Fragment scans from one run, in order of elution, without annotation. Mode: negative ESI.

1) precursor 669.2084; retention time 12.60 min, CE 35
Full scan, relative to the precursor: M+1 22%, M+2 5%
large, 10-100%: 504.2551.

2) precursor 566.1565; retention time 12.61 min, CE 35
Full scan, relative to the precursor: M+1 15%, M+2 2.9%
large, 10-100%: 404.1522 503.1296.

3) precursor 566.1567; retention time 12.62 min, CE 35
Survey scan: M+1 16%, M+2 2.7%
large, 10-100%: 503.1360. small, 0-10%: 404.1337.

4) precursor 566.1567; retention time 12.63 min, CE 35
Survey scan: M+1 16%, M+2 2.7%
large, 10-100%: 503.2057. small, 0-10%: 404.0457.

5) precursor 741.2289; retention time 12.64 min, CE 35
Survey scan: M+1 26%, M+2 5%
large, 10-100%: 237.1160. small, 0-10%: 579.0377 661.9997.

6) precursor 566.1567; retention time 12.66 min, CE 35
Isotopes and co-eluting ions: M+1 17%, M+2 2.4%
large, 10-100%: 503.1805. small, 0-10%: 404.1424.

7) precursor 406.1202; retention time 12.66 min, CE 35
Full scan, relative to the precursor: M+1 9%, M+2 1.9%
large, 10-100%: 343.2420.

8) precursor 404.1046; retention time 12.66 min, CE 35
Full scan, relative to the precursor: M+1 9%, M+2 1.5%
large, 10-100%: 179.0224 191.1873 221.0589 262.7675 300.2286 323.2094 338.9388 341.0431 386.0249.

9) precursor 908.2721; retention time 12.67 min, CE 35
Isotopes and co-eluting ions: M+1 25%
large, 10-100%: 448.6060.

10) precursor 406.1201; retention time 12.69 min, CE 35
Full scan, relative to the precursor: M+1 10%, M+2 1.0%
large, 10-100%: 343.2454. small, 0-10%: 285.3538.

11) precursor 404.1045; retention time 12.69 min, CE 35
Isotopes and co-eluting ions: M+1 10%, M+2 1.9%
large, 10-100%: 179.1008 220.9617 262.8178 323.0325 341.1562 385.4522.

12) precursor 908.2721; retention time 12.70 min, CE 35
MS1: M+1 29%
large, 10-100%: 403.1882 718.2197 878.1348.

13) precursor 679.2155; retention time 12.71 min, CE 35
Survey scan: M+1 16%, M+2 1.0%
large, 10-100%: 503.2075 546.4046 576.0888 619.1946 636.1193. small, 0-10%: 305.2655 501.2905 541.4039 545.0512 547.2810 593.3268 617.3298 661.1174.

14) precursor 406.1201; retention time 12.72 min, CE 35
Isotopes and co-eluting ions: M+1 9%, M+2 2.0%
large, 10-100%: 343.2032. small, 0-10%: 316.0631 319.2195 376.1284.

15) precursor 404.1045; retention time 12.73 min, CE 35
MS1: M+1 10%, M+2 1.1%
large, 10-100%: 164.9598 179.1146 221.0461 262.7568 323.0218 341.2583 384.7537 386.2407.

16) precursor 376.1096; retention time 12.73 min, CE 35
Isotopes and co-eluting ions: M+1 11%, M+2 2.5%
large, 10-100%: 276.3854 313.3755 332.0068 342.2480.

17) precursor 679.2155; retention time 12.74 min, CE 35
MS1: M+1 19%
large, 10-100%: 503.1859 619.0682 636.1004 661.4690. small, 0-10%: 547.1467 576.3053 592.9474.

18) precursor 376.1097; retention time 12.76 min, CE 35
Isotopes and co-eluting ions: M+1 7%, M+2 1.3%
large, 10-100%: 146.2144 244.1521 357.1246.

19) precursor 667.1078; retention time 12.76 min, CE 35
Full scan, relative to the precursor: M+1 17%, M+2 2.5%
large, 10-100%: 602.7277 603.3450 604.2558. small, 0-10%: 237.0450 322.2338 460.5035 477.1514 547.0198 564.9922.

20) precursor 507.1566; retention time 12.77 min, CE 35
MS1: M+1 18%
large, 10-100%: 165.0278. small, 0-10%: 162.9777.

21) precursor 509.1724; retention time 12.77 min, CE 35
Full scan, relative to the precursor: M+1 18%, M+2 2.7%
large, 10-100%: 165.0312.

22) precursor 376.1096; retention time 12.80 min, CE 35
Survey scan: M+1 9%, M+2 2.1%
large, 10-100%: 194.8996 275.0450 313.3679 357.7336.

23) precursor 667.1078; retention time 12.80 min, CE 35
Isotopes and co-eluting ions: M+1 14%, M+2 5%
large, 10-100%: 603.2563. small, 0-10%: 604.2692.

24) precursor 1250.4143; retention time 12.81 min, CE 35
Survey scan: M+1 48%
large, 10-100%: 454.9474 545.1999 677.2040. small, 0-10%: 719.1123 736.8252.

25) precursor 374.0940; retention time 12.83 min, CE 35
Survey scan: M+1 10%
large, 10-100%: 153.0399 295.8992 356.2964.

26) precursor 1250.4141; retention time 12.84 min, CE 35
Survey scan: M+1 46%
large, 10-100%: 545.1256 677.2025. small, 0-10%: 455.0070 718.8772 736.8898.

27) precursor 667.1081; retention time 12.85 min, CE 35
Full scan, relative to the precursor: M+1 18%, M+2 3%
large, 10-100%: 603.2556. small, 0-10%: 531.4161 604.2607.

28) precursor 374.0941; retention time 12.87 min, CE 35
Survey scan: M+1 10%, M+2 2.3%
large, 10-100%: 286.0807 293.3045 311.0107 315.1635 356.1232.

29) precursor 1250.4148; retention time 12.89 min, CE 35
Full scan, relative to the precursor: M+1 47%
large, 10-100%: 545.2679 677.2058. small, 0-10%: 383.1769 454.8632 718.9139 736.7934.

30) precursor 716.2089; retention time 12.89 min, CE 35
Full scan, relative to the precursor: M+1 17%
large, 10-100%: 207.0049 372.9611 433.0226 535.9787 555.6958 570.2037 652.5709.

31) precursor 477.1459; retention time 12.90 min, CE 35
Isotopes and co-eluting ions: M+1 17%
large, 10-100%: 134.9751 165.1024 341.0829.

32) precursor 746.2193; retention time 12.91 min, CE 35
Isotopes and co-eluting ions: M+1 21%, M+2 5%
large, 10-100%: 358.3085 403.9695 699.5781.

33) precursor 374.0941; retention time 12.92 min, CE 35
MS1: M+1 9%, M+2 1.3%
large, 10-100%: 241.9920 311.1751 329.8967 355.8800.

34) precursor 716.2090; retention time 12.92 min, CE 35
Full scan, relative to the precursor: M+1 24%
large, 10-100%: 643.9278.

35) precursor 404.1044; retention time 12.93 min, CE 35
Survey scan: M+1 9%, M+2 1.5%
large, 10-100%: 316.1480.

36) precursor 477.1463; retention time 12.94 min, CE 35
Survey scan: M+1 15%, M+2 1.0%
large, 10-100%: 134.9937 341.2222. small, 0-10%: 193.1250.

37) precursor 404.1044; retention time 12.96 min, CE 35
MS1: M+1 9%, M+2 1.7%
large, 10-100%: 203.3239 342.0986.

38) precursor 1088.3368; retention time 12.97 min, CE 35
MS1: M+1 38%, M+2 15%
large, 10-100%: 515.1332.

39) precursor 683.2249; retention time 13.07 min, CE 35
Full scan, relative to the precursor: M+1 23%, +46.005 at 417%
large, 10-100%: 341.1434.

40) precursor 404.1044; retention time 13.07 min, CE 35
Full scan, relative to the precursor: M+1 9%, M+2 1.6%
large, 10-100%: 243.2258.

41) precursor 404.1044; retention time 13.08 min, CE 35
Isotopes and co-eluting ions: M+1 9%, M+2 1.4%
large, 10-100%: 242.0813 341.1805.

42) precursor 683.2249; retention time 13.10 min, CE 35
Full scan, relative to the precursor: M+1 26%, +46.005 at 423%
large, 10-100%: 341.0513.

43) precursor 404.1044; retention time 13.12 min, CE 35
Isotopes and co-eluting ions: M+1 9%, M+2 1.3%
large, 10-100%: 241.8788 341.1598.

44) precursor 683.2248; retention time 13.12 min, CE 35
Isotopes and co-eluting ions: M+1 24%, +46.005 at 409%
large, 10-100%: 341.1100.

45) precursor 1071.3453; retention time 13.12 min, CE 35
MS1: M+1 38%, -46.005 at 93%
large, 10-100%: 1051.6760.

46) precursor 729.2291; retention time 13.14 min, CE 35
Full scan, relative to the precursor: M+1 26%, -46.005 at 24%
large, 10-100%: 388.8877 642.9705.

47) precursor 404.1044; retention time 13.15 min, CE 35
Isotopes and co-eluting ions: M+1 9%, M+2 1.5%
large, 10-100%: 224.3312 242.1026 341.1204.

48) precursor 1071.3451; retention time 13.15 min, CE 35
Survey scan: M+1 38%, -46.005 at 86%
large, 10-100%: 1052.3140.

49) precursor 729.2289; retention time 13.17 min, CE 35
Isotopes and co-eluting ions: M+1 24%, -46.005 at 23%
large, 10-100%: 711.9763.

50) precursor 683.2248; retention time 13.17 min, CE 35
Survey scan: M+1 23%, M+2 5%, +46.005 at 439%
large, 10-100%: 341.1576 342.2419.

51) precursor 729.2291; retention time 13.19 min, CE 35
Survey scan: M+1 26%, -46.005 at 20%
large, 10-100%: 712.2857.

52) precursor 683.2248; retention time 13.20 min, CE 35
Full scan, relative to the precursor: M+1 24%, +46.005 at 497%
large, 10-100%: 341.1174 342.1787.

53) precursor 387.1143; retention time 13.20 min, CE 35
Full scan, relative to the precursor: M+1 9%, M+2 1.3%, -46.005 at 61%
large, 10-100%: 342.1834.

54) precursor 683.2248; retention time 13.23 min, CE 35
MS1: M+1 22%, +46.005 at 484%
large, 10-100%: 341.1300 342.0710.

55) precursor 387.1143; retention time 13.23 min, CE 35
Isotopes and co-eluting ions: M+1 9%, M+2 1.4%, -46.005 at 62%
large, 10-100%: 342.1062.

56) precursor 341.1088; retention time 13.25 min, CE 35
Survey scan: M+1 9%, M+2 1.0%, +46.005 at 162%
large, 10-100%: 100.9733 113.0436 114.0745 119.0024 131.0333 142.9962 143.9471 160.8905 162.0452 178.9533 179.9449. small, 0-10%: 102.0759 120.0800 149.1965.

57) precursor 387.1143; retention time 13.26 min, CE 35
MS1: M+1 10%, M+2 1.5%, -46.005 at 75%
large, 10-100%: 341.3726 342.2429.

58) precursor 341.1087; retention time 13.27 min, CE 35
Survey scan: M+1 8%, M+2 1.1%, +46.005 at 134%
large, 10-100%: 113.0582 114.1133 118.9270 120.0055 144.0589 160.9010 161.9932 178.9536 180.0078. small, 0-10%: 101.0414 126.0205 130.9240 132.0579 143.1187.

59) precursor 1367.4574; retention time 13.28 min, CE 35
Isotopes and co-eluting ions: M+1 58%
large, 10-100%: 1106.1898.

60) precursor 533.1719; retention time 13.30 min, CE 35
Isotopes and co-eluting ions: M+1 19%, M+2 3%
large, 10-100%: 191.1122.

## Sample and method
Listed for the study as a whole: Petroselinum crispum, blank sample
Mass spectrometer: LTQ-FT (Thermo Fisher Scientific)
This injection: tissue: shoot; organism: Petroselinum crispum; treatment: greenhouse grown
Study: LC-MS analysis of parsley
